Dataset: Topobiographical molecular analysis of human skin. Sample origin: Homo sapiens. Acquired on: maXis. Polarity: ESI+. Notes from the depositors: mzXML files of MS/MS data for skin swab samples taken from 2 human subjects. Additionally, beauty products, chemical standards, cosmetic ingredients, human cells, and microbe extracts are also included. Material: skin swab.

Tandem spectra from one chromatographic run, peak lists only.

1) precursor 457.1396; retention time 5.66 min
105.0332 / 250, 119.0863 / 40, 125.0532 / 25,
141.1145 / 48, 177.0897 / 512, 178.0937 / 69,
207.1030 / 44, 215.1946 / 25, 217.0535 / 28,
221.1174 / 25, 230.1629 / 31, 241.1771 / 25,
243.1510 / 25, 261.1084 / 27, 264.0781 / 29,
277.1363 / 27, 278.1135 / 35, 279.2087 / 29,
279.2386 / 27, 287.2049 / 26, 297.2167 / 36,
299.1725 / 28, 303.1146 / 37, 317.7265 / 28,
353.6855 / 30, 371.1744 / 33, 375.1917 / 29,
377.1969 / 51, 378.2025 / 26, 424.3283 / 26,
426.2964 / 26, 431.2242 / 27, 440.1712 / 29,
443.2005 / 31, 446.2192 / 27, 457.1371 / 999

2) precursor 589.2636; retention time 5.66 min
94.0643 / 27, 105.0320 / 33, 111.0424 / 27,
135.0778 / 23, 138.0919 / 46, 143.1030 / 27,
147.0662 / 17, 149.0579 / 111, 150.0626 / 34,
156.1034 / 19, 193.9625 / 17, 210.9633 / 18,
212.1200 / 18, 221.0612 / 17, 272.2005 / 17,
275.1144 / 24, 283.1592 / 19, 295.0920 / 17,
307.1526 / 17, 336.2284 / 17, 337.1035 / 28,
351.1255 / 32, 352.1185 / 28, 364.1828 / 17,
401.2697 / 19, 410.3247 / 81, 411.3281 / 21,
417.1957 / 17, 424.6847 / 18, 428.3328 / 23,
467.2298 / 17, 535.3204 / 33, 555.3299 / 21,
572.3839 / 32, 587.3502 / 23, 589.2617 / 999

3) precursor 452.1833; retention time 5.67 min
105.0330 / 315, 120.0878 / 84, 123.0426 / 84,
127.0711 / 84, 137.0583 / 87, 141.0972 / 118,
141.1138 / 99, 147.0107 / 76, 150.0613 / 91,
167.1256 / 84, 172.0420 / 91, 177.0890 / 999,
211.1106 / 80, 217.1238 / 76, 222.1414 / 80,
247.0416 / 91, 257.1552 / 125, 261.1076 / 163,
278.2693 / 91, 291.1991 / 84, 294.2218 / 80,
336.2320 / 95, 345.1048 / 91, 362.2580 / 84,
377.1985 / 122, 383.1862 / 91, 389.7170 / 91,
405.2422 / 80, 408.9406 / 80, 413.7349 / 91,
414.1961 / 84, 418.3051 / 95, 429.2653 / 84,
449.2698 / 80, 450.3176 / 125, 450.3560 / 91

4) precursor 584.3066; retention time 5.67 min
105.0324 / 176, 107.0873 / 71, 111.0432 / 133,
120.0900 / 74, 129.0499 / 125, 137.0909 / 91,
149.0588 / 999, 150.0615 / 150, 155.0683 / 108,
177.0926 / 136, 201.1064 / 108, 273.1676 / 185,
302.1729 / 79, 349.1629 / 443, 350.1676 / 128,
363.7504 / 77, 366.1394 / 71, 373.1887 / 102,
387.2326 / 97, 398.2152 / 71, 401.2155 / 290,
402.2198 / 82, 403.2208 / 102, 407.0586 / 82,
409.0612 / 85, 434.2474 / 71, 445.2411 / 284,
446.2398 / 122, 548.3895 / 74, 549.2718 / 196,
550.2716 / 94, 567.2824 / 182, 567.3383 / 105,
581.4033 / 79, 582.7256 / 74, 584.2987 / 182

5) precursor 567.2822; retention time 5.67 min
105.0323 / 245, 105.0704 / 65, 111.0439 / 74,
112.0441 / 68, 129.0544 / 65, 149.0576 / 999,
150.0598 / 109, 151.1079 / 65, 153.0891 / 68,
163.0766 / 68, 167.0999 / 68, 173.0867 / 77,
177.0923 / 77, 205.9316 / 65, 215.0196 / 82,
273.1657 / 277, 274.1710 / 118, 293.2098 / 68,
305.1593 / 68, 311.1847 / 88, 320.1587 / 74,
325.3197 / 68, 339.1475 / 74, 339.1878 / 71,
349.1634 / 233, 350.1126 / 74, 350.1640 / 74,
355.1564 / 80, 361.1728 / 71, 401.2154 / 460,
402.2150 / 106, 404.1942 / 68, 445.2466 / 162,
464.2122 / 68, 511.2002 / 80, 567.2814 / 74

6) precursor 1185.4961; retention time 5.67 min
105.0674 / 82, 109.1006 / 92, 123.0493 / 110,
153.0792 / 106, 157.1001 / 106, 167.0853 / 92,
189.1199 / 82, 198.0961 / 103, 243.1155 / 82,
247.1440 / 116, 269.1269 / 150, 293.1826 / 89,
311.0955 / 89, 446.2780 / 89, 458.2815 / 86,
503.2775 / 106, 559.3428 / 82, 645.3144 / 82,
705.3217 / 86, 765.3478 / 82, 766.3463 / 130,
825.3782 / 222, 826.3558 / 157, 885.0415 / 86,
885.3963 / 113, 886.3891 / 99, 945.4077 / 202,
1005.4449 / 192, 1006.4556 / 260, 1066.4468 / 103,
1067.4517 / 89, 1125.4672 / 110, 1182.5642 / 99,
1183.4757 / 113, 1183.5399 / 106, 1185.4961 / 999

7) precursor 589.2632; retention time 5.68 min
91.0529 / 21, 92.0620 / 22, 105.0324 / 35,
129.0533 / 32, 135.0708 / 26, 138.0920 / 47,
141.1145 / 23, 145.1006 / 24, 147.1173 / 21,
149.0592 / 63, 150.0613 / 33, 155.1163 / 24,
177.0905 / 36, 217.0886 / 32, 227.1246 / 28,
231.0958 / 23, 243.1603 / 42, 245.1388 / 34,
261.1142 / 42, 292.1894 / 24, 351.1189 / 114,
365.1306 / 32, 391.7015 / 22, 399.2384 / 32,
401.2139 / 30, 410.3254 / 129, 411.3277 / 81,
429.3394 / 25, 492.7376 / 22, 553.3374 / 31,
571.3467 / 26, 572.3649 / 26, 586.3247 / 53,
587.2715 / 86, 587.3303 / 24, 589.2607 / 999

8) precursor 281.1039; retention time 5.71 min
105.0331 / 120, 123.0069 / 21, 127.0040 / 15,
129.0204 / 21, 129.0542 / 17, 135.0361 / 17,
139.0203 / 17, 141.0207 / 31, 147.0318 / 31,
151.0043 / 26, 153.0295 / 50, 159.0327 / 33,
166.9997 / 28, 174.0636 / 15, 177.0867 / 32,
185.0113 / 32, 187.1020 / 17, 199.0688 / 18,
201.1041 / 25, 203.0215 / 73, 205.0385 / 25,
217.0797 / 21, 221.0325 / 20, 222.9302 / 17,
226.0840 / 140, 229.0889 / 23, 235.0841 / 17,
239.0526 / 28, 251.0564 / 19, 257.0684 / 75,
259.0733 / 19, 259.1067 / 16, 269.0735 / 23,
275.0797 / 74, 279.2253 / 21, 281.1026 / 999

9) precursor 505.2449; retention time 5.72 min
103.0302 / 28, 105.0314 / 148, 106.0362 / 27,
109.0641 / 28, 111.0430 / 36, 123.0823 / 36,
137.0932 / 52, 147.1144 / 28, 163.1274 / 33,
175.0735 / 36, 177.0902 / 269, 178.0934 / 62,
183.1021 / 42, 203.0997 / 31, 209.1566 / 33,
210.1152 / 29, 217.0798 / 28, 219.1380 / 28,
233.0736 / 36, 237.1555 / 29, 255.1548 / 40,
259.1469 / 31, 259.1772 / 29, 291.1556 / 47,
293.2131 / 28, 302.2108 / 29, 377.1956 / 436,
378.1964 / 124, 379.1956 / 32, 395.7332 / 31,
407.2737 / 34, 455.3493 / 28, 494.7343 / 36,
503.2881 / 29, 503.4308 / 32, 505.2419 / 999

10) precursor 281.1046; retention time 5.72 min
89.0314 / 26, 105.0310 / 126, 106.0393 / 22,
110.1017 / 27, 111.0455 / 31, 123.0426 / 22,
141.0209 / 54, 141.0909 / 24, 147.0309 / 42,
147.9789 / 23, 151.1470 / 22, 153.0314 / 38,
159.0294 / 33, 160.0366 / 23, 160.9874 / 37,
167.0010 / 64, 177.0937 / 38, 178.9936 / 38,
184.1064 / 23, 185.0105 / 86, 203.0223 / 67,
215.0254 / 30, 220.0809 / 24, 226.0853 / 58,
235.0908 / 28, 239.0546 / 36, 257.0666 / 71,
259.0812 / 28, 262.2332 / 24, 263.2070 / 23,
267.1594 / 26, 275.0809 / 87, 279.1863 / 32,
279.2298 / 50, 279.2751 / 28, 281.1027 / 999

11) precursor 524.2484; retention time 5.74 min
101.0587 / 59, 105.0331 / 231, 111.0422 / 85,
123.0434 / 36, 177.0897 / 999, 178.0921 / 169,
183.0943 / 34, 195.0967 / 51, 201.1103 / 632,
202.1134 / 87, 273.1665 / 64, 337.1003 / 32,
377.1942 / 604, 378.1990 / 126, 379.2090 / 55,
401.2175 / 199, 402.2165 / 48, 491.2594 / 42,
505.2403 / 73, 509.2874 / 33

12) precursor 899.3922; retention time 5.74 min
119.0857 / 101, 129.0636 / 60, 133.0991 / 52,
141.0683 / 56, 143.0826 / 72, 145.1030 / 54,
155.0831 / 52, 167.0870 / 54, 171.1118 / 83,
180.0910 / 65, 185.1291 / 58, 197.1314 / 52,
198.1353 / 85, 207.1138 / 52, 215.0167 / 52,
217.1321 / 52, 277.1916 / 101, 325.2731 / 54,
337.2180 / 83, 351.1364 / 56, 397.2296 / 54,
419.2166 / 94, 420.1572 / 56, 479.2431 / 74,
493.2656 / 54, 504.2744 / 54, 539.2645 / 60,
540.2537 / 78, 578.2899 / 63, 599.2891 / 186,
600.2676 / 60, 663.4211 / 54, 775.3112 / 54,
817.3784 / 96, 897.4929 / 65, 899.3867 / 999

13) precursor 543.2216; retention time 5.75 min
95.0484 / 8, 102.0618 / 8, 105.0329 / 34,
106.0350 / 11, 136.0825 / 8, 143.1041 / 10,
177.0890 / 62, 178.0921 / 24, 199.0974 / 12,
200.0974 / 11, 201.1134 / 24, 209.1509 / 8,
227.1265 / 9, 247.9285 / 10, 261.1066 / 8,
337.1032 / 18, 347.1705 / 13, 369.2334 / 11,
377.2002 / 18, 378.1942 / 26, 379.2031 / 9,
395.2232 / 10, 396.1447 / 8, 396.2065 / 14,
401.2190 / 26, 480.4739 / 13, 498.4928 / 19,
505.2373 / 19, 506.2434 / 11, 507.4907 / 22,
508.3606 / 10, 523.2549 / 8, 525.3630 / 8,
541.2935 / 40, 541.3723 / 11, 543.2188 / 999

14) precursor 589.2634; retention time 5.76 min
96.0531 / 53, 105.0323 / 48, 109.1026 / 48,
111.0425 / 46, 113.0861 / 60, 151.0737 / 55,
188.1042 / 55, 206.0771 / 50, 219.1734 / 53,
227.1260 / 50, 237.0973 / 53, 243.0859 / 55,
261.1032 / 53, 299.9237 / 50, 307.1909 / 57,
324.1517 / 57, 341.2560 / 55, 342.2778 / 48,
365.1310 / 99, 379.2036 / 50, 387.2287 / 48,
393.3677 / 48, 398.2209 / 69, 437.1440 / 50,
494.1995 / 50, 505.3732 / 53, 519.1558 / 53,
525.1845 / 48, 552.3961 / 55, 553.3299 / 50,
558.3746 / 50, 586.3193 / 60, 587.0530 / 48,
587.2814 / 78, 587.3847 / 176, 589.2605 / 999

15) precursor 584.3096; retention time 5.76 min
135.0774 / 86, 143.1077 / 86, 149.0668 / 77,
155.0089 / 71, 158.1109 / 74, 159.0974 / 74,
177.0898 / 350, 178.0921 / 123, 179.1044 / 80,
195.0855 / 74, 227.0576 / 77, 246.1394 / 80,
252.2088 / 77, 256.2028 / 86, 261.1063 / 71,
267.1562 / 86, 274.1702 / 71, 296.1825 / 77,
305.1662 / 80, 307.2083 / 74, 309.2013 / 74,
321.1732 / 74, 337.1053 / 95, 347.1465 / 83,
373.1756 / 147, 381.7281 / 77, 459.1835 / 77,
525.2255 / 74, 549.2668 / 101, 550.2831 / 114,
570.6798 / 83, 581.3030 / 98, 581.3397 / 132,
582.3071 / 101, 582.3528 / 108, 584.3092 / 999

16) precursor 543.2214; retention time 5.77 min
105.0326 / 48, 106.0339 / 11, 125.0608 / 11,
125.0999 / 10, 135.1194 / 10, 151.1146 / 11,
155.1029 / 10, 171.1175 / 11, 177.0878 / 83,
177.1303 / 10, 178.0311 / 10, 178.0935 / 24,
179.0937 / 13, 199.1468 / 20, 201.1101 / 26,
203.1479 / 10, 261.1077 / 42, 267.2017 / 11,
270.1705 / 11, 337.1013 / 26, 346.1590 / 11,
377.1906 / 25, 378.2018 / 19, 398.2288 / 11,
400.2030 / 13, 480.4930 / 12, 486.7188 / 11,
505.3453 / 11, 507.3516 / 12, 521.4958 / 11,
522.2659 / 15, 540.1959 / 23, 540.7112 / 17,
541.2014 / 15, 541.3023 / 17, 543.2191 / 999

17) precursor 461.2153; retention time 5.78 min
100.9641 / 34, 119.0855 / 40, 123.0426 / 34,
133.1006 / 44, 147.0758 / 36, 148.1217 / 32,
149.0571 / 36, 149.1324 / 36, 175.0750 / 42,
191.0661 / 60, 221.0819 / 32, 229.0903 / 44,
233.1920 / 44, 247.1291 / 36, 248.1052 / 36,
265.1938 / 40, 270.1509 / 37, 272.1053 / 44,
281.1388 / 45, 284.1537 / 34, 285.1801 / 32,
287.1712 / 36, 293.1417 / 39, 297.1481 / 36,
300.1992 / 47, 303.1932 / 32, 309.1684 / 34,
316.1231 / 37, 319.2095 / 34, 322.2538 / 36,
327.1259 / 36, 363.2197 / 32, 367.6817 / 45,
380.2030 / 36, 459.3179 / 37, 461.2134 / 999

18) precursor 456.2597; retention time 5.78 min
95.0832 / 109, 105.0324 / 278, 105.0663 / 67,
106.0693 / 73, 112.0840 / 65, 117.0677 / 76,
117.0912 / 135, 123.0426 / 70, 135.0801 / 76,
153.0128 / 59, 163.0741 / 65, 166.0478 / 59,
169.0795 / 59, 175.0149 / 76, 177.0893 / 999,
178.0927 / 182, 179.0991 / 67, 184.0767 / 67,
203.1020 / 59, 217.0840 / 104, 226.0282 / 67,
239.1590 / 70, 244.1875 / 70, 274.1688 / 59,
281.0155 / 59, 296.0969 / 62, 322.1289 / 76,
353.2033 / 62, 356.1274 / 67, 362.6970 / 70,
363.1764 / 154, 383.3340 / 67, 391.2963 / 62,
408.4784 / 62, 439.2334 / 65, 456.2581 / 79

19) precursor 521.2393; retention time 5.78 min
105.0315 / 211, 109.1006 / 102, 111.0429 / 63,
127.1092 / 56, 137.1328 / 58, 145.0526 / 58,
177.0891 / 999, 178.0911 / 85, 180.0756 / 56,
191.1358 / 61, 198.1353 / 58, 199.0948 / 320,
201.1057 / 138, 222.1355 / 56, 233.0359 / 58,
233.0781 / 78, 235.1939 / 65, 237.1218 / 70,
237.2167 / 63, 259.0876 / 58, 261.2265 / 58,
286.1546 / 56, 301.1611 / 58, 327.0771 / 112,
327.2302 / 82, 345.1462 / 80, 365.2155 / 65,
377.1927 / 150, 379.1674 / 87, 380.1817 / 56,
400.2006 / 56, 467.1468 / 58, 483.2052 / 78,
484.1957 / 73, 519.2822 / 70, 519.3238 / 85

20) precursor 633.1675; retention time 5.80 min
163.0734 / 54, 307.0925 / 999, 308.0963 / 183,
309.0980 / 31, 349.0589 / 496, 350.0624 / 111

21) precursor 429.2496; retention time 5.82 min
101.0585 / 53, 105.0642 / 30, 109.0196 / 28,
111.0436 / 89, 112.0483 / 27, 119.0855 / 26,
129.0542 / 95, 171.1201 / 32, 185.0076 / 36,
197.1205 / 46, 200.9437 / 48, 201.1135 / 42,
211.1655 / 27, 215.1268 / 207, 216.1282 / 92,
228.0443 / 27, 229.0783 / 28, 256.1168 / 29,
257.0655 / 42, 261.1494 / 27, 265.1161 / 28,
271.0896 / 32, 284.1101 / 32, 284.1571 / 28,
301.1954 / 53, 308.1569 / 28, 320.1361 / 105,
323.1448 / 32, 329.1319 / 30, 343.1741 / 42,
348.1882 / 28, 365.0863 / 27, 365.1739 / 49,
384.1588 / 95, 385.1774 / 36, 429.2472 / 999

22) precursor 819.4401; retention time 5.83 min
101.0583 / 154, 111.0427 / 521, 112.0465 / 84,
129.0528 / 299, 165.0895 / 82, 183.1011 / 109,
201.1111 / 999, 202.1138 / 191, 245.1641 / 63,
255.1575 / 118, 273.1681 / 719, 274.1699 / 122,
401.2166 / 843, 402.2192 / 337, 403.2363 / 93,
415.2303 / 72, 419.2248 / 145, 473.2722 / 398,
474.2773 / 122, 490.3046 / 65, 505.2660 / 72,
523.1925 / 67, 529.2633 / 160, 530.2648 / 80,
601.3203 / 534, 602.3233 / 366, 619.3221 / 65,
673.3832 / 86, 674.3838 / 82, 691.3948 / 76,
729.3636 / 280, 730.3864 / 59, 746.3628 / 65,
801.4244 / 955, 802.4289 / 518, 803.4288 / 181

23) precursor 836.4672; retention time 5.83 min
101.0584 / 156, 111.0428 / 502, 112.0473 / 66,
129.0537 / 266, 137.0955 / 136, 142.0774 / 73,
165.0888 / 66, 183.0972 / 149, 201.1100 / 999,
202.1144 / 266, 255.1576 / 151, 273.1663 / 363,
401.2145 / 327, 402.2193 / 105, 441.2091 / 105,
473.2772 / 144, 491.2898 / 85, 495.2586 / 88,
529.2588 / 107, 530.2573 / 76, 569.2569 / 68,
570.2572 / 95, 601.3188 / 270, 602.3233 / 88,
623.3069 / 107, 641.3158 / 127, 673.3773 / 112,
695.3580 / 93, 730.3564 / 73, 801.4243 / 636,
802.4279 / 163, 803.4316 / 68, 819.4385 / 266,
820.4354 / 141, 831.8243 / 68, 836.4614 / 945

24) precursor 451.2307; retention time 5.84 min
100.0731 / 67, 101.0541 / 67, 107.0865 / 67,
109.0590 / 73, 121.1052 / 77, 135.0824 / 67,
173.1129 / 70, 177.0906 / 180, 177.1197 / 77,
178.0974 / 80, 194.9523 / 67, 197.1151 / 67,
204.9883 / 73, 209.1279 / 67, 217.0828 / 77,
223.1738 / 73, 225.1593 / 83, 229.2047 / 90,
239.2297 / 70, 256.1360 / 67, 261.1076 / 77,
267.1562 / 73, 278.1433 / 67, 291.0588 / 67,
291.1707 / 70, 324.2162 / 100, 326.1414 / 77,
353.2070 / 83, 361.7246 / 83, 375.0377 / 70,
384.1831 / 83, 429.0347 / 70, 433.2909 / 70,
437.2563 / 77, 449.2693 / 166, 451.2299 / 999

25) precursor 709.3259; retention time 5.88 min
125.0621 / 35, 125.0932 / 33, 205.0880 / 33,
239.1682 / 33, 255.1727 / 30, 258.1157 / 30,
263.1774 / 34, 286.1647 / 33, 291.1537 / 30,
309.1768 / 35, 365.1319 / 413, 365.8921 / 35,
366.1361 / 261, 377.2007 / 31, 387.1739 / 31,
395.2287 / 34, 398.1693 / 33, 407.0612 / 30,
417.1414 / 999, 418.1448 / 203, 418.1938 / 48,
419.1510 / 30, 469.2186 / 30, 471.2466 / 31,
481.2865 / 34, 503.3403 / 30, 511.2514 / 30,
558.6235 / 30, 691.3723 / 35

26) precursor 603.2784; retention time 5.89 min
101.0573 / 16, 105.0326 / 185, 106.0349 / 39,
107.0811 / 23, 111.0435 / 24, 131.1040 / 18,
153.0300 / 52, 163.0720 / 60, 177.0910 / 29,
221.0818 / 17, 234.1584 / 22, 259.1324 / 16,
261.1084 / 250, 262.1146 / 47, 274.1885 / 17,
279.1455 / 16, 293.1873 / 64, 299.2527 / 16,
313.1630 / 20, 313.2312 / 22, 314.1678 / 22,
315.1708 / 57, 365.1349 / 218, 366.1346 / 105,
377.1946 / 85, 378.2028 / 26, 379.1802 / 18,
400.2189 / 17, 431.1951 / 18, 432.2155 / 18,
482.7486 / 16, 565.3727 / 20, 569.3336 / 18,
584.3583 / 16, 601.3818 / 38, 603.2750 / 999

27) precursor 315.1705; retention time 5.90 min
105.0324 / 225, 106.0877 / 35, 109.1005 / 35,
117.0032 / 35, 119.0855 / 43, 129.0555 / 39,
139.0743 / 48, 149.0583 / 660, 150.0620 / 154,
151.0639 / 47, 151.1079 / 52, 155.1351 / 35,
163.0741 / 47, 167.0653 / 69, 174.0348 / 39,
175.0122 / 234, 175.0461 / 37, 176.0154 / 84,
185.0842 / 50, 187.0968 / 39, 190.1109 / 35,
226.0850 / 52, 261.2361 / 41, 277.2189 / 41,
279.2229 / 43, 280.2294 / 39, 295.0885 / 35,
299.2272 / 50, 301.0299 / 37, 311.0464 / 35,
313.1574 / 108, 313.2314 / 32, 315.1690 / 999

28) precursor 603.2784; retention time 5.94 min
98.9816 / 29, 103.0739 / 26, 105.0320 / 75,
111.0432 / 34, 123.0417 / 21, 129.0546 / 41,
141.1595 / 22, 153.0289 / 256, 177.0827 / 32,
179.0938 / 21, 201.1131 / 30, 214.1140 / 20,
238.1486 / 20, 250.1765 / 23, 261.1095 / 207,
262.1095 / 51, 263.1875 / 20, 293.1856 / 207,
294.1886 / 39, 308.1919 / 28, 313.1563 / 26,
315.1685 / 385, 363.1792 / 36, 364.1824 / 31,
365.1320 / 197, 366.1382 / 64, 388.2545 / 26,
401.2101 / 23, 402.7487 / 20, 545.2248 / 25,
565.2992 / 24, 585.3467 / 53, 587.3101 / 67,
601.2619 / 31, 601.3763 / 31, 603.2770 / 999

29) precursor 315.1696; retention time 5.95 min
105.0329 / 111, 107.1450 / 13, 129.0736 / 13,
131.0894 / 15, 149.0579 / 365, 150.0646 / 36,
150.9834 / 16, 153.1211 / 13, 173.1260 / 16,
175.0103 / 86, 177.0891 / 32, 193.0270 / 28,
199.1413 / 14, 201.0029 / 20, 257.1521 / 15,
282.2668 / 13, 296.2339 / 14, 309.9430 / 15,
313.1609 / 25, 315.1687 / 999

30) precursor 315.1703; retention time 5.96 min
105.0330 / 114, 106.0331 / 18, 149.0592 / 366,
150.0621 / 51, 175.0125 / 118, 177.0902 / 30,
185.0356 / 13, 281.1008 / 13, 313.1645 / 23,
313.2200 / 16, 315.1683 / 999

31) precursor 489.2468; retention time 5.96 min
97.0670 / 21, 105.0326 / 24, 119.0829 / 17,
123.0801 / 22, 127.0779 / 20, 137.0979 / 17,
175.1461 / 22, 183.1000 / 17, 189.1582 / 21,
199.1525 / 20, 201.1094 / 34, 211.1367 / 16,
235.1269 / 20, 245.0645 / 16, 249.1492 / 17,
273.1723 / 16, 311.2569 / 17, 312.0255 / 20,
334.1973 / 23, 343.0323 / 17, 343.2164 / 17,
367.3006 / 18, 369.2197 / 17, 401.2239 / 25,
445.0986 / 19, 451.3300 / 30, 461.2229 / 20,
473.2719 / 178, 474.2740 / 59, 475.2856 / 41,
486.3199 / 23, 487.1846 / 36, 487.2207 / 27,
487.2931 / 38, 487.3310 / 20, 489.2448 / 999

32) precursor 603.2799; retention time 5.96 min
98.9846 / 35, 99.0456 / 37, 105.0324 / 51,
105.0658 / 34, 133.0815 / 31, 149.1373 / 31,
153.0301 / 194, 154.0306 / 34, 161.1225 / 42,
163.0843 / 34, 163.1071 / 33, 205.1358 / 34,
225.0788 / 31, 243.1479 / 33, 245.1436 / 42,
261.1070 / 141, 280.1596 / 33, 293.1869 / 392,
294.1903 / 111, 309.1943 / 33, 313.1593 / 55,
315.1674 / 356, 333.1690 / 41, 363.1781 / 38,
365.1325 / 160, 367.7466 / 56, 439.3333 / 33,
532.3254 / 35, 543.3033 / 33, 547.7844 / 34,
585.3645 / 78, 588.3152 / 51, 596.8875 / 48,
597.3865 / 43, 601.3738 / 35, 603.2756 / 999

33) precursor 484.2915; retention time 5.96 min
105.0307 / 460, 111.0419 / 94, 123.0449 / 143,
129.0691 / 90, 133.0986 / 94, 141.1122 / 113,
149.0547 / 87, 153.0309 / 102, 160.1122 / 106,
177.0894 / 999, 178.0954 / 422, 197.0565 / 98,
201.1124 / 245, 202.1122 / 155, 234.9989 / 94,
241.1370 / 109, 267.1541 / 124, 273.1672 / 603,
274.1732 / 98, 275.1784 / 94, 306.1395 / 90,
315.1624 / 113, 318.1342 / 87, 323.2575 / 90,
324.2162 / 87, 334.1682 / 98, 337.1389 / 136,
373.1497 / 98, 377.1909 / 207, 395.2133 / 98,
449.1681 / 113, 449.2502 / 505, 450.2542 / 192,
451.2576 / 90, 465.3766 / 90, 467.2641 / 317

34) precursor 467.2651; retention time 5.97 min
96.9378 / 97, 105.0303 / 147, 107.0400 / 92,
111.0416 / 160, 123.0779 / 101, 149.0984 / 113,
152.9907 / 118, 153.0916 / 101, 169.0743 / 118,
177.0892 / 999, 178.0926 / 97, 183.1034 / 118,
193.1189 / 88, 197.0705 / 88, 201.1188 / 113,
202.1150 / 122, 222.0200 / 101, 239.1529 / 88,
250.0538 / 88, 255.0807 / 97, 257.0851 / 113,
261.1739 / 105, 273.1703 / 239, 298.2013 / 101,
303.1967 / 92, 303.6712 / 101, 322.2467 / 97,
350.2019 / 97, 351.2817 / 122, 367.1559 / 97,
368.8683 / 92, 371.3123 / 92, 431.3150 / 109,
450.2584 / 92, 465.2481 / 151, 465.3077 / 139

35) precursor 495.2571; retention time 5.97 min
91.0538 / 75, 101.0581 / 78, 125.0910 / 69,
129.0713 / 75, 137.1033 / 66, 165.1141 / 111,
171.1071 / 81, 173.1231 / 75, 177.0903 / 63,
190.1219 / 72, 195.1355 / 63, 201.1085 / 162,
206.1257 / 66, 217.1531 / 75, 227.1248 / 114,
245.1361 / 63, 262.1753 / 66, 265.0909 / 63,
273.1704 / 69, 289.2301 / 60, 315.1624 / 60,
317.2058 / 108, 337.1039 / 60, 353.2257 / 60,
366.1622 / 72, 371.2204 / 78, 391.1981 / 72,
401.2060 / 66, 405.1661 / 69, 426.6783 / 78,
443.3094 / 66, 459.3248 / 66, 474.3314 / 72,
475.2758 / 87, 483.2906 / 66, 495.2538 / 999

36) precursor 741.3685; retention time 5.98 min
101.0593 / 56, 109.0641 / 34, 109.1006 / 30,
111.0452 / 64, 131.0826 / 30, 132.0655 / 30,
145.1006 / 30, 147.0783 / 33, 178.0868 / 33,
183.1060 / 37, 185.0167 / 30, 202.1122 / 30,
219.1352 / 30, 251.0294 / 33, 255.1699 / 31,
273.1761 / 30, 301.1658 / 46, 308.1535 / 37,
315.1696 / 30, 345.2379 / 49, 395.2826 / 31,
401.2117 / 34, 401.2419 / 31, 441.2137 / 43,
447.2645 / 30, 449.2643 / 47, 468.7167 / 31,
517.3320 / 43, 522.7090 / 33, 545.2561 / 43,
571.2775 / 33, 592.2380 / 37, 695.3810 / 35,
721.3911 / 33, 739.4971 / 114, 741.3669 / 999

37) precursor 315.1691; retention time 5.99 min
105.0322 / 161, 106.0359 / 33, 111.1200 / 19,
113.0079 / 24, 123.0389 / 20, 127.0712 / 21,
133.1163 / 21, 137.0886 / 19, 139.0064 / 19,
141.0791 / 24, 149.0586 / 467, 149.1349 / 21,
150.0614 / 79, 151.1104 / 36, 151.1495 / 22,
162.9218 / 19, 163.1503 / 20, 175.0153 / 66,
176.0234 / 24, 177.0905 / 128, 178.0923 / 39,
179.1417 / 25, 194.8080 / 25, 216.0354 / 44,
225.1205 / 20, 245.2264 / 22, 261.2234 / 21,
263.2304 / 26, 269.2499 / 22, 273.1526 / 31,
279.2324 / 44, 281.1075 / 23, 281.2389 / 27,
296.2886 / 20, 313.1560 / 73, 315.1686 / 999

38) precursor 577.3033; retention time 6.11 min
101.0590 / 29, 105.0325 / 270, 109.0965 / 20,
111.0442 / 76, 123.0418 / 44, 129.0521 / 22,
177.0901 / 585, 178.0923 / 97, 255.1571 / 25,
317.1342 / 22, 365.1332 / 18, 377.1945 / 74,
378.1965 / 30, 577.3010 / 999

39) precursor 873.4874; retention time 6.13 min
101.0585 / 40, 102.0643 / 8, 111.0434 / 182,
112.0448 / 16, 119.0839 / 10, 121.0632 / 7,
129.0543 / 71, 130.0555 / 7, 137.0947 / 32,
147.0774 / 12, 149.0961 / 8, 155.1066 / 14,
165.0905 / 17, 183.1000 / 72, 184.1035 / 7,
201.1110 / 245, 202.1129 / 24, 247.1271 / 8,
255.1581 / 67, 256.1618 / 10, 273.1692 / 131,
274.1722 / 32, 275.1710 / 9, 383.2043 / 10,
401.2153 / 45, 402.2114 / 9, 473.2728 / 69,
474.2788 / 27, 601.3263 / 13, 801.4260 / 23,
802.4271 / 18, 873.4839 / 999

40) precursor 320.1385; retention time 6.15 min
101.0601 / 42, 109.0986 / 22, 111.0421 / 49,
125.0489 / 27, 129.0185 / 23, 129.0511 / 29,
147.0308 / 21, 165.0912 / 24, 167.0039 / 44,
168.9993 / 23, 177.0948 / 23, 179.0008 / 31,
183.1044 / 21, 185.0112 / 55, 195.0663 / 25,
197.0539 / 22, 203.0242 / 48, 204.0247 / 29,
208.0111 / 23, 239.0546 / 33, 246.7294 / 21,
251.0673 / 21, 257.0691 / 136, 258.1183 / 24,
261.0549 / 21, 263.2294 / 21, 275.0773 / 143,
276.0805 / 45, 281.2503 / 37, 287.0920 / 22,
293.0899 / 23, 308.6983 / 24, 317.1352 / 25,
318.1699 / 21, 320.1375 / 999
